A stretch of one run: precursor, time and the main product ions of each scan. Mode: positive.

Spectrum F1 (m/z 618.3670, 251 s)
pk 112.111 706
pk 339.150 588
pk 363.174 706
pk 391.670 769
pk 536.635 927
pk 539.588 748
pk 576.370 726
pk 601.395 1000

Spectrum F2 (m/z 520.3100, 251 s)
pk 89.060 513
pk 117.090 12
pk 131.071 32
pk 133.086 1000
pk 134.088 27
pk 134.097 37
pk 175.097 12
pk 177.112 209
pk 178.109 11
pk 178.118 12
pk 221.134 15
pk 221.144 22
pk 503.312 50
pk 520.310 19

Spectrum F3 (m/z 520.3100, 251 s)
pk 87.043 21
pk 87.050 18
pk 89.060 633
pk 90.065 20
pk 131.070 31
pk 133.086 1000
pk 134.088 39
pk 175.098 21
pk 177.112 213
pk 221.141 31
pk 309.198 10
pk 415.257 18
pk 459.287 11
pk 503.307 31

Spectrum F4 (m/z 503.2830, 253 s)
pk 87.045 41
pk 89.060 840
pk 90.063 35
pk 99.051 24
pk 133.087 1000
pk 134.088 21
pk 146.103 16
pk 177.102 20
pk 177.114 111
pk 178.115 18
pk 275.209 15
pk 319.145 69
pk 443.179 25
pk 503.276 75

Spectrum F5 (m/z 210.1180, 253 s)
pk 58.072 46
pk 82.066 186
pk 83.086 124
pk 100.077 1000
pk 110.060 59
pk 111.045 417
pk 111.053 101
pk 132.066 65
pk 151.115 51
pk 167.079 40
pk 181.072 60
pk 182.155 240
pk 196.098 79
pk 210.121 62

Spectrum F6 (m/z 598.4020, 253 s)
pk 114.088 250
pk 114.094 263
pk 227.175 621
pk 228.168 226
pk 340.261 650
pk 341.240 305
pk 341.259 358
pk 355.221 197
pk 357.288 200
pk 453.344 704
pk 454.337 305
pk 467.322 301
pk 580.407 1000
pk 581.401 604

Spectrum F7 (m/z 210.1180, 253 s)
pk 55.052 68
pk 55.059 68
pk 82.066 361
pk 83.089 332
pk 95.061 89
pk 100.076 1000
pk 110.060 145
pk 111.040 189
pk 111.048 412
pk 167.077 87
pk 169.087 78
pk 182.155 312
pk 182.165 88
pk 195.084 71

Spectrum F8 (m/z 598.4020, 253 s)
pk 114.092 463
pk 227.175 380
pk 228.159 340
pk 228.183 120
pk 340.257 327
pk 341.245 301
pk 357.287 237
pk 453.342 595
pk 454.337 216
pk 467.326 225
pk 468.318 153
pk 580.408 1000
pk 581.408 532
pk 582.394 121

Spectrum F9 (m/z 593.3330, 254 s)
pk 500.696 338
pk 525.279 348
pk 525.300 1000
pk 526.291 298

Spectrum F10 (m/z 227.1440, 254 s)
pk 100.072 297
pk 100.077 1000
pk 110.067 120
pk 111.042 212
pk 111.050 189
pk 114.093 786
pk 127.065 86
pk 128.071 110
pk 145.086 137
pk 153.141 85
pk 168.146 91
pk 182.150 136
pk 182.158 341
pk 183.159 102

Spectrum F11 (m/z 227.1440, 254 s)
pk 55.053 122
pk 96.079 206
pk 100.076 896
pk 100.106 211
pk 100.113 212
pk 111.046 464
pk 114.091 1000
pk 114.098 346
pk 168.139 224
pk 182.152 318
pk 182.162 356
pk 210.147 171
pk 213.202 119
pk 225.137 132

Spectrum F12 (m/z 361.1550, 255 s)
pk 112.113 51
pk 114.092 111
pk 215.094 51
pk 231.115 185
pk 231.125 127
pk 232.121 31
pk 245.102 35
pk 245.136 139
pk 259.116 233
pk 279.167 42
pk 289.172 41
pk 303.143 1000
pk 304.144 85
pk 317.154 60

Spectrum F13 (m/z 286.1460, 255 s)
pk 69.069 19
pk 82.079 19
pk 96.079 18
pk 100.117 20
pk 114.092 79
pk 118.067 244
pk 144.081 258
pk 145.080 19
pk 145.092 20
pk 204.103 1000
pk 204.985 21
pk 205.077 24
pk 205.107 108
pk 229.104 64

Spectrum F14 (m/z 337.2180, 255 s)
pk 95.061 28
pk 95.065 20
pk 112.112 52
pk 137.073 113
pk 155.081 164
pk 173.092 239
pk 173.102 64
pk 174.093 21
pk 177.140 31
pk 207.152 18
pk 237.164 67
pk 255.171 1000
pk 256.175 85
pk 256.184 39

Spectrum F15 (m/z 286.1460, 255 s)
pk 69.074 16
pk 114.091 20
pk 118.062 107
pk 118.069 107
pk 126.094 19
pk 141.112 21
pk 144.080 239
pk 145.086 42
pk 166.132 23
pk 186.056 18
pk 204.103 1000
pk 205.102 113
pk 226.168 21
pk 229.104 43

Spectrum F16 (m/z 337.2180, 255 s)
pk 95.060 27
pk 109.076 15
pk 112.110 32
pk 114.093 12
pk 137.073 131
pk 155.083 140
pk 173.093 280
pk 174.096 23
pk 177.142 12
pk 237.160 56
pk 255.170 1000
pk 256.170 52
pk 256.180 52
pk 319.240 12

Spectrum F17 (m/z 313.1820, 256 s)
pk 93.069 157
pk 112.077 1000
pk 112.114 204
pk 114.092 542
pk 121.099 171
pk 121.107 140
pk 130.088 460
pk 138.131 233
pk 139.112 194
pk 139.118 122
pk 166.123 389
pk 296.176 115
pk 296.192 390
pk 297.189 153

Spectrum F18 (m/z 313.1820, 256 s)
pk 112.077 1000
pk 112.112 352
pk 113.056 208
pk 114.091 917
pk 114.097 569
pk 121.103 355
pk 130.087 763
pk 138.127 329
pk 139.109 174
pk 139.117 137
pk 149.098 177
pk 166.122 387
pk 166.132 139
pk 296.185 322

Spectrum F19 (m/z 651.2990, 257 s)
pk 146.059 68
pk 184.109 57
pk 212.105 82
pk 231.149 55
pk 251.116 99
pk 259.145 395
pk 339.145 130
pk 340.130 92
pk 357.155 1000
pk 358.161 130
pk 395.196 73
pk 412.226 53
pk 621.400 85
pk 634.290 210

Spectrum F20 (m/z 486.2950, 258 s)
pk 114.092 334
pk 209.166 29
pk 210.151 57
pk 227.178 37
pk 228.162 687
pk 229.162 59
pk 245.186 95
pk 323.235 76
pk 341.245 1000
pk 342.249 141
pk 355.225 69
pk 358.273 47
pk 468.311 67
pk 469.318 58

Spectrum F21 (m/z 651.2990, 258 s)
pk 146.061 169
pk 212.101 68
pk 259.148 319
pk 260.147 61
pk 260.157 101
pk 339.146 99
pk 340.121 58
pk 357.158 1000
pk 358.157 133
pk 395.195 65
pk 579.424 60
pk 620.409 75
pk 621.397 305
pk 634.280 79

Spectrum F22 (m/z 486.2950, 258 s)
pk 114.092 355
pk 209.169 27
pk 210.156 37
pk 227.172 35
pk 227.182 26
pk 228.159 619
pk 229.166 54
pk 245.186 95
pk 341.244 1000
pk 342.250 157
pk 355.227 43
pk 358.272 45
pk 468.308 68
pk 469.314 30

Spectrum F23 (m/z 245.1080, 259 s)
pk 55.053 198
pk 57.036 174
pk 67.062 253
pk 69.074 213
pk 77.044 221
pk 79.041 159
pk 79.054 614
pk 83.088 224
pk 91.055 242
pk 97.102 1000
pk 107.091 359
pk 125.095 418
pk 132.083 182
pk 215.126 167

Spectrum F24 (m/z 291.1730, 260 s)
pk 96.080 139
pk 100.112 159
pk 109.038 113
pk 110.062 162
pk 114.092 1000
pk 119.095 198
pk 141.124 175
pk 147.122 137
pk 149.027 111
pk 182.155 320
pk 191.124 135
pk 192.103 203
pk 209.098 116
pk 209.131 513

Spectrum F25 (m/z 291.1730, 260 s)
pk 96.086 181
pk 97.035 122
pk 98.097 108
pk 100.112 455
pk 111.053 149
pk 111.059 299
pk 112.119 158
pk 114.092 1000
pk 148.123 167
pk 182.151 119
pk 182.165 237
pk 196.169 103
pk 209.127 579
pk 210.134 200

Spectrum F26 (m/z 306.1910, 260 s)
pk 100.109 479
pk 107.086 278
pk 112.111 455
pk 114.090 1000
pk 114.098 800
pk 141.114 289
pk 155.138 262
pk 177.104 317
pk 179.121 378
pk 196.174 289
pk 206.123 488
pk 207.115 475
pk 225.120 366
pk 225.131 673

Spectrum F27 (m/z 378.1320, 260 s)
pk 61.028 611
pk 91.038 676
pk 107.055 170
pk 112.112 353
pk 114.089 473
pk 121.047 1000
pk 121.055 544
pk 139.088 188
pk 151.058 283
pk 181.070 186
pk 190.130 346
pk 210.153 174
pk 280.158 188
pk 296.152 378

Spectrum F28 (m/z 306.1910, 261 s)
pk 100.112 364
pk 112.110 563
pk 112.118 469
pk 114.090 1000
pk 114.095 847
pk 141.119 686
pk 155.134 454
pk 164.112 399
pk 177.098 322
pk 179.117 340
pk 213.196 523
pk 224.131 428
pk 225.118 586
pk 225.130 375

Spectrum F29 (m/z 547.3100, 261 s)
pk 89.060 805
pk 133.086 1000
pk 177.112 123
pk 221.142 94
pk 293.080 56
pk 323.243 54
pk 325.113 45
pk 337.229 47
pk 341.988 43
pk 395.150 47
pk 447.252 54
pk 487.170 50
pk 547.303 166

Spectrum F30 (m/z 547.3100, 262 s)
pk 89.060 682
pk 89.067 121
pk 131.083 50
pk 133.087 1000
pk 177.116 206
pk 385.976 63
pk 399.147 100
pk 480.752 61

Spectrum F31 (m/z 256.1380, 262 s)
pk 157.092 21
pk 171.103 15
pk 171.113 11
pk 175.086 64
pk 175.097 12
pk 184.113 204
pk 185.116 18
pk 198.128 601
pk 199.135 1000
pk 200.140 69

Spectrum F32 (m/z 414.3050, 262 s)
pk 100.112 977
pk 114.092 992
pk 117.138 184
pk 166.125 318
pk 213.196 217
pk 213.207 140
pk 265.228 1000
pk 266.227 132
pk 266.236 253
pk 282.257 289
pk 357.023 171
pk 378.315 795
pk 396.322 761
pk 397.319 166

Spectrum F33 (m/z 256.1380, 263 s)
pk 157.090 28
pk 171.107 18
pk 175.088 75
pk 184.112 231
pk 185.118 22
pk 198.128 662
pk 199.135 1000
pk 200.139 82

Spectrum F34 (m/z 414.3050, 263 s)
pk 100.113 1000
pk 114.094 927
pk 166.125 258
pk 196.170 102
pk 213.193 99
pk 265.227 548
pk 282.252 152
pk 283.242 275
pk 357.018 149
pk 378.315 446
pk 378.344 92
pk 379.317 162
pk 396.324 718
pk 397.332 100

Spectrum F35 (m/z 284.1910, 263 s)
pk 81.070 73
pk 83.085 36
pk 114.091 52
pk 121.103 88
pk 123.122 40
pk 131.089 67
pk 138.129 179
pk 148.115 107
pk 166.124 786
pk 167.108 52
pk 167.127 47
pk 184.134 1000
pk 185.139 101
pk 202.152 37

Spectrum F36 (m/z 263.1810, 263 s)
pk 71.060 13
pk 100.112 29
pk 100.119 11
pk 111.083 40
pk 114.093 14
pk 181.133 1000
pk 182.138 72

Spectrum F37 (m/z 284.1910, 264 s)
pk 79.057 36
pk 81.070 78
pk 93.071 63
pk 107.084 38
pk 107.091 35
pk 121.102 113
pk 131.086 67
pk 138.128 139
pk 139.114 31
pk 148.113 118
pk 166.122 865
pk 167.125 49
pk 184.134 1000
pk 185.135 86

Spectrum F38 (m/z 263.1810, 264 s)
pk 71.061 18
pk 100.111 19
pk 111.084 20
pk 138.094 25
pk 181.133 1000
pk 182.138 47

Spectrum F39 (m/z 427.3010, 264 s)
pk 114.092 1000
pk 115.093 31
pk 131.120 62
pk 166.123 68
pk 184.138 102
pk 209.168 60
pk 210.149 19
pk 226.196 35
pk 227.176 540
pk 228.161 66
pk 244.202 109
pk 279.208 97
pk 297.222 25
pk 427.305 21

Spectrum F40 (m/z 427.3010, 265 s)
pk 112.112 25
pk 114.092 1000
pk 115.095 33
pk 131.119 54
pk 166.121 56
pk 166.131 37
pk 184.136 106
pk 209.163 46
pk 227.176 539
pk 228.174 67
pk 244.202 74
pk 279.203 48
pk 279.216 40
pk 410.307 53

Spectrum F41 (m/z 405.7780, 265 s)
pk 100.115 363
pk 114.093 1000
pk 182.154 167
pk 209.168 365
pk 210.148 203
pk 213.176 193
pk 213.192 172
pk 220.185 507
pk 268.209 132
pk 268.218 280
pk 276.728 236
pk 333.263 214
pk 340.267 136
pk 343.309 179

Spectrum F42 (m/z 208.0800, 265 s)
pk 77.041 89
pk 84.962 703
pk 121.034 60
pk 122.037 95
pk 150.131 55
pk 152.065 117
pk 152.074 63
pk 164.105 57
pk 165.071 192
pk 191.075 196
pk 192.079 66
pk 193.089 1000
pk 194.093 108
pk 206.098 116

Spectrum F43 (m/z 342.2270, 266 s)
pk 83.084 35
pk 89.066 52
pk 100.114 90
pk 103.077 33
pk 112.112 1000
pk 113.116 46
pk 114.092 246
pk 133.089 35
pk 141.107 70
pk 148.123 128
pk 196.175 42
pk 209.164 28
pk 213.198 32
pk 220.192 38

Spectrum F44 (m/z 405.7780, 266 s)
pk 100.112 382
pk 112.113 416
pk 114.093 1000
pk 196.176 216
pk 209.165 375
pk 210.146 295
pk 220.187 496
pk 227.177 258
pk 268.214 353
pk 276.726 454
pk 277.229 322
pk 322.251 191
pk 326.282 217
pk 343.308 236

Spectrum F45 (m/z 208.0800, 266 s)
pk 84.961 1000
pk 108.075 93
pk 122.102 73
pk 152.061 95
pk 165.065 101
pk 165.072 189
pk 166.077 141
pk 180.082 82
pk 191.081 103
pk 192.074 77
pk 192.082 124
pk 193.090 739
pk 194.094 73
pk 206.096 77

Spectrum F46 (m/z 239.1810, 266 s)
pk 55.052 19
pk 75.057 52
pk 82.071 20
pk 83.086 240
pk 83.091 116
pk 84.094 14
pk 100.113 697
pk 101.116 15
pk 112.113 1000
pk 113.119 96
pk 122.105 29
pk 128.114 15
pk 157.134 462
pk 207.105 14

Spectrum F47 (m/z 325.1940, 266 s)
pk 59.051 337
pk 89.059 747
pk 89.063 277
pk 103.077 385
pk 112.112 1000
pk 114.056 603
pk 114.091 644
pk 182.156 806
pk 196.136 484
pk 213.198 276
pk 225.020 301
pk 225.159 418
pk 243.166 223
pk 307.242 308

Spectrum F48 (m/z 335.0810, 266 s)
pk 112.108 264
pk 112.113 777
pk 114.092 1000
pk 129.054 366
pk 141.110 214
pk 182.157 210
pk 190.081 836
pk 210.150 208
pk 217.078 225
pk 217.089 269
pk 218.076 552
pk 234.115 214
pk 253.160 261
pk 277.071 193

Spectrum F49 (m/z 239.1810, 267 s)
pk 55.053 20
pk 55.057 15
pk 75.055 42
pk 75.060 47
pk 83.086 234
pk 98.073 18
pk 100.113 370
pk 101.116 21
pk 112.112 1000
pk 113.114 18
pk 113.119 38
pk 157.053 27
pk 157.135 386
pk 158.136 32

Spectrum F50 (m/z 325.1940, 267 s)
pk 89.058 543
pk 89.065 443
pk 100.075 185
pk 100.114 175
pk 112.113 1000
pk 114.052 194
pk 114.060 233
pk 114.095 229
pk 182.157 778
pk 196.133 472
pk 225.025 172
pk 225.156 160
pk 243.170 244
pk 307.236 294

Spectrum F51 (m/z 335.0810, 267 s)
pk 110.063 310
pk 112.113 1000
pk 114.092 727
pk 128.069 246
pk 129.050 390
pk 129.057 620
pk 141.113 331
pk 188.084 265
pk 190.086 607
pk 218.078 507
pk 253.130 240
pk 253.151 288
pk 253.166 240
pk 277.069 581

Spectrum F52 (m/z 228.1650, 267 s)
pk 55.056 110
pk 71.090 104
pk 83.084 163
pk 95.084 85
pk 99.081 300
pk 109.103 90
pk 112.113 1000
pk 114.095 64
pk 128.114 195
pk 146.104 110
pk 147.087 65
pk 147.095 107
pk 167.096 82
pk 170.092 78

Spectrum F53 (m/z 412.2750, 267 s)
pk 96.082 56
pk 112.116 99
pk 114.091 1000
pk 209.168 80
pk 210.151 152
pk 213.194 51
pk 227.175 90
pk 227.189 49
pk 228.159 133
pk 268.215 57
pk 322.252 84
pk 323.242 66
pk 376.289 44
pk 394.307 42

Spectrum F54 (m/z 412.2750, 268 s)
pk 96.083 59
pk 100.111 76
pk 112.113 86
pk 114.092 1000
pk 128.072 57
pk 209.163 128
pk 210.149 121
pk 213.197 77
pk 227.173 76
pk 227.192 60
pk 228.162 150
pk 322.249 59
pk 323.237 102
pk 412.273 70

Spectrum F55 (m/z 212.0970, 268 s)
pk 83.086 366
pk 84.040 370
pk 84.047 977
pk 84.055 138
pk 88.956 98
pk 91.057 122
pk 93.069 308
pk 100.116 181
pk 112.038 592
pk 112.046 386
pk 130.047 528
pk 130.056 1000
pk 131.048 108
pk 145.067 114

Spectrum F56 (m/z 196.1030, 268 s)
pk 72.941 47
pk 83.084 146
pk 86.061 1000
pk 96.042 67
pk 115.058 78
pk 133.104 44
pk 153.071 38
pk 154.092 53
pk 167.090 72
pk 168.088 66
pk 168.136 72
pk 179.086 44
pk 181.089 122
pk 182.088 56

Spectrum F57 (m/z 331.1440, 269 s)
pk 99.110 20
pk 112.112 30
pk 114.093 26
pk 148.054 24
pk 201.111 501
pk 202.113 55
pk 204.153 19
pk 204.165 23
pk 215.092 26
pk 229.106 31
pk 250.143 26
pk 250.156 39
pk 273.131 1000
pk 274.137 96

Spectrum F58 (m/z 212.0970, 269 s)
pk 79.055 111
pk 83.085 134
pk 84.045 982
pk 112.039 952
pk 112.046 296
pk 112.113 123
pk 115.060 109
pk 130.050 1000
pk 130.061 193
pk 130.079 132
pk 152.062 120
pk 157.072 150
pk 165.066 135
pk 195.115 123

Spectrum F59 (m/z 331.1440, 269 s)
pk 112.076 41
pk 114.093 45
pk 147.086 26
pk 201.109 358
pk 201.118 91
pk 202.117 62
pk 215.095 84
pk 229.101 42
pk 231.116 37
pk 250.121 45
pk 250.153 49
pk 259.151 25
pk 273.132 1000
pk 274.134 88

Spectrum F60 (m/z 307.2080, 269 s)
pk 81.044 42
pk 81.049 27
pk 83.087 14
pk 95.060 70
pk 114.090 27
pk 125.072 374
pk 143.082 559
pk 144.086 33
pk 177.140 15
pk 207.151 38
pk 210.156 11
pk 225.160 1000
pk 226.162 99
pk 226.179 20

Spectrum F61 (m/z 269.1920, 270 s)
pk 76.041 91
pk 83.086 52
pk 100.113 64
pk 105.068 107
pk 112.113 1000
pk 113.115 54
pk 114.091 62
pk 142.122 42
pk 142.129 36
pk 158.118 262
pk 170.117 63
pk 170.152 83
pk 187.095 43
pk 187.146 314

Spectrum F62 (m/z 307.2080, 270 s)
pk 81.046 52
pk 95.062 42
pk 95.095 12
pk 114.096 16
pk 115.094 11
pk 125.071 341
pk 126.075 16
pk 143.083 523
pk 177.140 20
pk 207.151 19
pk 225.160 1000
pk 226.164 89
pk 248.204 13
pk 290.215 12

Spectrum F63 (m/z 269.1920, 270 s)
pk 83.083 84
pk 83.089 157
pk 88.039 182
pk 100.117 200
pk 105.063 88
pk 112.112 1000
pk 112.118 305
pk 113.121 106
pk 114.095 97
pk 158.121 129
pk 170.120 106
pk 187.146 302
pk 251.208 122
pk 254.076 96

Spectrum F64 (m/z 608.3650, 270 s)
pk 87.045 21
pk 89.061 353
pk 131.067 38
pk 133.086 1000
pk 134.090 42
pk 175.097 36
pk 177.114 307
pk 221.138 70
pk 221.146 24
pk 265.162 20
pk 265.175 18
pk 591.358 113
pk 592.368 25
pk 608.372 936

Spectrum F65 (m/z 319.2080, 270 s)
pk 81.047 29
pk 100.117 11
pk 109.077 275
pk 110.081 11
pk 114.092 43
pk 119.058 16
pk 137.071 1000
pk 138.075 42
pk 219.149 762
pk 220.152 73
pk 237.158 73

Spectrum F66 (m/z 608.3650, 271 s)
pk 87.046 28
pk 89.060 363
pk 131.071 42
pk 133.086 1000
pk 175.093 23
pk 177.112 349
pk 178.113 19
pk 221.141 99
pk 265.163 26
pk 309.191 33
pk 371.231 23
pk 591.360 181
pk 592.364 47
pk 608.373 765

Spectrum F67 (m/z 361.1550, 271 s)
pk 100.110 24
pk 112.111 29
pk 114.093 141
pk 196.169 26
pk 227.126 24
pk 262.137 32
pk 262.150 56
pk 280.155 191
pk 285.166 36
pk 289.163 34
pk 289.179 42
pk 303.177 1000
pk 304.192 56
pk 308.210 25

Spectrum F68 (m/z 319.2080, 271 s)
pk 81.051 11
pk 109.077 267
pk 114.092 38
pk 119.062 13
pk 137.071 1000
pk 138.075 46
pk 138.082 10
pk 219.149 733
pk 220.154 77
pk 237.161 102

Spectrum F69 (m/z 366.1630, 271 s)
pk 98.063 44
pk 105.035 226
pk 108.048 39
pk 109.029 43
pk 110.097 88
pk 112.112 52
pk 114.093 44
pk 126.056 1000
pk 208.134 606
pk 209.136 54
pk 209.146 58
pk 330.172 225
pk 348.180 182
pk 349.178 42

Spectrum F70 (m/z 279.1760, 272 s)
pk 69.045 127
pk 69.050 34
pk 114.092 52
pk 115.050 972
pk 116.054 32
pk 149.029 23
pk 151.123 27
pk 173.054 28
pk 197.130 1000
pk 198.130 38
pk 198.137 91
pk 201.048 446
pk 202.050 43
pk 220.169 21

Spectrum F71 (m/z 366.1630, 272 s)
pk 98.062 64
pk 99.049 59
pk 105.033 193
pk 110.098 114
pk 112.111 81
pk 114.091 106
pk 126.055 1000
pk 208.134 781
pk 209.134 71
pk 330.166 219
pk 330.179 96
pk 348.180 117
pk 348.197 72
pk 349.180 64

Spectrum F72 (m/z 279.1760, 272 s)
pk 69.045 65
pk 69.051 19
pk 86.102 17
pk 114.091 22
pk 115.050 833
pk 116.054 57
pk 152.072 13
pk 197.130 1000
pk 198.134 54
pk 201.047 376
pk 202.049 51
pk 218.159 15
pk 262.143 22
pk 262.155 14

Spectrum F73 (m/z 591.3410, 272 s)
pk 87.045 81
pk 89.061 754
pk 131.066 37
pk 131.075 66
pk 133.087 1000
pk 134.087 34
pk 175.093 30
pk 175.107 27
pk 177.110 184
pk 177.120 121
pk 221.140 39
pk 318.679 26
pk 427.270 23
pk 591.343 128

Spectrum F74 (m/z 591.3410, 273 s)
pk 87.045 61
pk 89.060 547
pk 89.068 112
pk 114.095 41
pk 131.072 31
pk 133.087 1000
pk 134.090 44
pk 175.096 47
pk 177.113 188
pk 177.131 29
pk 432.722 37
pk 478.198 38
pk 546.465 30
pk 591.334 101

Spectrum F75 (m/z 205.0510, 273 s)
pk 133.076 113
pk 133.085 51
pk 134.082 44
pk 136.021 147
pk 136.028 56
pk 151.033 63
pk 151.042 21
pk 163.033 1000
pk 164.034 57
pk 177.049 18
pk 190.074 153
pk 190.083 34
pk 203.057 27
pk 203.067 96

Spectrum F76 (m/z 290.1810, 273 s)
pk 83.088 19
pk 100.113 19
pk 106.061 14
pk 106.067 25
pk 112.114 79
pk 114.094 56
pk 135.083 60
pk 146.093 15
pk 190.124 883
pk 191.121 33
pk 191.133 56
pk 208.134 1000
pk 209.098 14
pk 209.137 103

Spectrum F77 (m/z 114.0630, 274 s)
pk 55.053 300
pk 63.023 225
pk 69.067 193
pk 77.043 278
pk 79.051 469
pk 79.057 1000
pk 80.052 193
pk 85.006 193
pk 89.038 631
pk 89.045 506
pk 96.081 225
pk 97.070 214

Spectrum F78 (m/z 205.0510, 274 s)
pk 109.010 17
pk 123.056 19
pk 124.077 31
pk 133.077 60
pk 136.020 145
pk 136.028 66
pk 151.029 29
pk 151.036 46
pk 161.069 30
pk 163.033 1000
pk 164.037 50
pk 190.074 146
pk 191.077 33
pk 203.066 96

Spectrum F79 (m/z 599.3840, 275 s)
pk 114.092 137
pk 228.160 569
pk 340.260 102
pk 341.243 681
pk 341.256 216
pk 342.245 97
pk 355.234 66
pk 358.269 119
pk 454.327 1000
pk 455.331 108
pk 468.304 192
pk 563.381 100
pk 581.392 927
pk 582.392 330

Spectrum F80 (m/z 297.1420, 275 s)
pk 84.045 12
pk 112.112 13
pk 114.090 32
pk 124.120 11
pk 172.055 16
pk 179.120 47
pk 215.095 1000
pk 216.099 74
pk 261.200 18
pk 262.196 10

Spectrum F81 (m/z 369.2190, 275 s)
pk 89.060 473
pk 103.079 210
pk 107.054 124
pk 112.112 202
pk 112.120 267
pk 114.092 1000
pk 133.087 245
pk 142.125 133
pk 196.171 160
pk 209.165 116
pk 210.150 114
pk 227.174 139
pk 296.180 129
pk 369.221 126

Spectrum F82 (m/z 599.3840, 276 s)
pk 114.091 90
pk 228.160 399
pk 340.260 97
pk 341.246 802
pk 342.247 115
pk 355.220 89
pk 358.276 78
pk 453.346 76
pk 454.327 907
pk 455.332 226
pk 468.312 174
pk 563.381 110
pk 581.392 1000
pk 582.392 405

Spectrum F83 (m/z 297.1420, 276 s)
pk 114.090 21
pk 179.116 74
pk 215.095 1000
pk 216.096 85
pk 216.111 22
pk 261.199 24

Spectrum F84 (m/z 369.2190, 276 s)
pk 59.049 115
pk 89.059 294
pk 100.114 282
pk 112.114 297
pk 114.091 1000
pk 115.097 149
pk 133.084 188
pk 210.144 116
pk 220.183 121
pk 228.099 103
pk 233.153 118
pk 255.216 133
pk 326.283 196
pk 334.212 136

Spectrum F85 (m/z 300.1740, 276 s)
pk 96.079 61
pk 100.110 79
pk 100.117 85
pk 114.092 1000
pk 115.096 56
pk 141.113 73
pk 148.124 57
pk 182.154 131
pk 183.045 73
pk 199.181 52
pk 204.090 66
pk 209.169 64
pk 219.114 143
pk 300.176 201

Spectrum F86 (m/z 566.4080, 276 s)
pk 209.166 36
pk 322.249 58
pk 435.327 70
pk 435.345 31
pk 436.346 23
pk 439.367 50
pk 453.337 20
pk 453.354 21
pk 548.417 1000
pk 549.420 274

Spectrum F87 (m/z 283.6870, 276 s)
pk 83.087 75
pk 100.113 319
pk 112.111 76
pk 113.115 79
pk 114.092 1000
pk 155.133 118
pk 185.074 238
pk 196.173 208
pk 201.075 134
pk 202.091 77
pk 209.164 128
pk 213.191 81
pk 213.201 119
pk 227.177 153

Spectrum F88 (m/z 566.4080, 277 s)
pk 209.167 48
pk 309.257 19
pk 322.253 24
pk 435.324 25
pk 435.338 76
pk 435.358 19
pk 436.337 24
pk 453.344 42
pk 548.418 1000
pk 549.420 271

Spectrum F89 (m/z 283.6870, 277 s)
pk 96.084 129
pk 100.107 100
pk 100.114 312
pk 114.091 1000
pk 115.098 100
pk 185.071 425
pk 196.166 123
pk 196.177 105
pk 200.074 114
pk 201.078 200
pk 209.169 118
pk 213.196 245
pk 227.170 80
pk 230.226 74

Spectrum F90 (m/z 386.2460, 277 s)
pk 59.049 62
pk 59.055 67
pk 89.061 1000
pk 103.077 231
pk 104.087 75
pk 112.109 88
pk 114.089 205
pk 114.098 294
pk 133.087 415
pk 147.098 242
pk 147.109 157
pk 151.101 116
pk 210.156 114
pk 276.167 79

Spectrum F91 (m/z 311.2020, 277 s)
pk 83.084 100
pk 100.112 166
pk 100.118 134
pk 112.038 247
pk 112.114 1000
pk 114.093 205
pk 130.049 610
pk 184.136 466
pk 194.120 337
pk 195.118 90
pk 212.123 345
pk 212.132 643
pk 230.123 83
pk 283.246 62

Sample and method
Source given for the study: cover crops
Preparation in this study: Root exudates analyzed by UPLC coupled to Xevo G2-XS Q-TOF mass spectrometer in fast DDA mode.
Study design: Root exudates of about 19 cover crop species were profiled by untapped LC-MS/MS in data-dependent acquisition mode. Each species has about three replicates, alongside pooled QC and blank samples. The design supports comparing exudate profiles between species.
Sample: material: root exudate
Data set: CoverCrop RootExudates LCMS/MS DDA
Accession: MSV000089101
